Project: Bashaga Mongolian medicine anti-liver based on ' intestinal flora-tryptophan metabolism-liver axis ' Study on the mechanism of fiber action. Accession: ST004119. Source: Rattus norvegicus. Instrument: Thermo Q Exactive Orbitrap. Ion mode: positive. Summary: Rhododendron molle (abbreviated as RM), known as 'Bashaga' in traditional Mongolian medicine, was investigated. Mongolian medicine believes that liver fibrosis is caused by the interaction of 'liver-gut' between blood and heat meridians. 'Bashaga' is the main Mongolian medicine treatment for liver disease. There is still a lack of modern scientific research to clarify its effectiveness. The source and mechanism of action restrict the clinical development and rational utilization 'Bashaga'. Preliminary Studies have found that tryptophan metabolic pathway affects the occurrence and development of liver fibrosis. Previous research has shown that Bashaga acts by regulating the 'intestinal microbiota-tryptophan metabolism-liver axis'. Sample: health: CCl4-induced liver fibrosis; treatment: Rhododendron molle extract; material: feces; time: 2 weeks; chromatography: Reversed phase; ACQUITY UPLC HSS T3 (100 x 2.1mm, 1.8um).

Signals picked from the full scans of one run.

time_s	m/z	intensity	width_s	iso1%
732	558.3840	2.5e5	17	-
732	677.4805	2.3e5	17	-
732	394.3158	1.8e5	19	-
734	411.3621	2.3e6	9	-
734	346.3105	2.2e6	6	-
734	604.5273	8.4e5	11	-
734	310.3105	5.7e5	11	-
734	217.1953	4.3e5	13	-
734	679.4387	3.6e5	11	-
734	200.2677	2.3e5	17	-
734	228.2324	2.1e5	21	-
736	454.3411	1.0e6	15	-
736	545.3235	7.3e5	11	-
736	130.1549	6.6e5	30	-
736	514.4830	6.4e5	11	-
736	432.3594	6.3e5	11	-
736	581.4383	5.0e5	11	-
736	519.2952	4.0e5	34	-
736	619.4901	3.9e5	24	-
736	443.2966	3.9e5	21	-
736	397.2927	3.3e5	11	-
736	684.5763	2.4e5	17	-
736	200.3133	2.2e5	28	-
738	401.3415	1.2e6	24	-
738	413.3408	5.1e5	19	-
738	590.5350	3.8e5	13	-
738	421.3079	3.1e5	15	-
738	461.2877	2.9e5	45	-
738	324.2015	2.7e5	28	-
738	625.4800	2.3e5	22	-
738	429.3353	2.1e5	24	-
741	409.3464	2.2e6	9	33
741	256.2635	1.9e6	17	-
741	602.5114	3.7e5	11	-
741	662.5930	3.1e5	21	-
741	311.2578	2.2e5	28	-
741	656.5455	2.2e5	24	-
741	158.9862	1.9e5	15	-
743	493.3500	1.5e6	19	36
743	649.4482	2.4e5	24	-
743	663.3563	2.4e5	24	-
743	596.4938	2.2e5	13	-
745	399.3256	1.2e6	9	-
745	319.2631	2.8e5	15	-
745	431.3517	2.8e5	15	-
745	587.3860	2.6e5	21	-
745	826.3508	2.1e5	11	-
745	629.5027	2.1e5	21	-
747	312.3259	1.8e6	9	-
747	411.3620	1.5e6	11	-
747	423.3231	8.4e5	11	-
747	411.3253	7.4e5	9	-
747	713.5321	3.4e5	54	-
749	577.3706	7.9e5	15	-
749	112.5197	5.4e5	11	-
749	667.5436	3.5e5	17	-
749	417.2436	2.8e5	9	-
749	340.3573	2.5e5	13	-
749	644.4552	2.3e5	19	-
749	691.5117	2.3e5	21	-
751	645.4117	2.5e6	13	35
751	200.2277	2.1e6	58	-
751	635.4849	2.0e6	17	39
751	983.7157	1.3e6	24	61
751	130.1541	1.0e6	32	-
751	693.4522	7.0e5	9	-
751	533.4537	6.6e5	30	-
751	479.3499	5.7e5	11	-
751	472.4151	5.3e5	17	-
751	978.7607	5.0e5	26	55
751	693.5630	3.8e5	24	-
751	640.4569	3.5e5	19	-
751	704.6152	3.4e5	32	-
751	606.4257	3.2e5	17	-
751	185.9889	2.6e5	26	-
751	105.9541	2.5e5	28	-
751	188.9787	2.5e5	22	-
751	216.2322	2.2e5	43	-
751	143.9588	2.2e5	13	-
751	287.2692	2.1e5	15	-
753	298.3103	1.8e6	9	-
753	423.3445	9.1e5	13	-
753	145.9805	2.8e5	26	-
753	142.9912	2.8e5	62	-
753	603.4969	2.4e5	21	-
753	476.2550	2.0e5	24	-
756	185.0077	2.3e5	47	-
758	447.2864	1.3e6	11	25
758	425.3045	6.6e5	11	-
758	668.5457	6.4e5	28	47
758	519.3656	5.1e5	17	-
758	523.3597	3.7e5	17	-
758	694.5638	2.8e5	28	-
758	987.7474	2.5e5	13	-
758	219.1742	2.3e5	24	-
758	272.2580	1.9e5	13	-
758	283.2632	1.9e5	15	-
758	435.3083	1.7e5	15	-
760	413.3776	1.6e6	19	29
760	633.1496	1.1e6	6	65
760	371.1011	8.9e5	15	-
760	998.6984	7.2e5	9	-
760	112.5200	7.1e5	21	-
760	674.5042	5.9e5	21	-
760	491.2436	5.5e5	9	-
760	445.1201	4.9e5	6	-
760	663.4221	4.7e5	13	-
760	493.2428	4.4e5	13	-
760	523.4332	3.5e5	13	-
760	109.0228	2.4e5	19	-
760	382.3677	2.3e5	17	-
760	395.3668	2.3e5	13	-
760	174.1278	2.2e5	43	-
760	649.4270	2.2e5	11	-
760	591.4597	2.1e5	26	-
760	513.3553	2.0e5	17	-
760	355.2455	2.0e5	17	-
762	397.3463	1.1e6	11	-
762	367.3359	5.2e5	11	-
762	508.3693	4.7e5	13	-
762	142.9835	4.0e5	11	-
762	355.0699	2.9e5	17	-
762	200.2176	2.9e5	49	-
762	442.3683	2.7e5	19	-
762	719.5426	2.7e5	17	-
762	147.0652	2.3e5	11	-
762	461.3238	2.3e5	9	-
764	425.3777	1.6e6	15	35
764	383.3310	7.2e5	17	-
766	295.2631	1.0e6	6	-
766	263.2370	4.9e5	8	-
768	385.3466	1.2e6	21	-
768	425.3395	7.7e5	9	-
768	534.2965	2.2e5	19	-
770	419.3517	1.4e6	11	-
770	403.3572	1.0e6	6	-
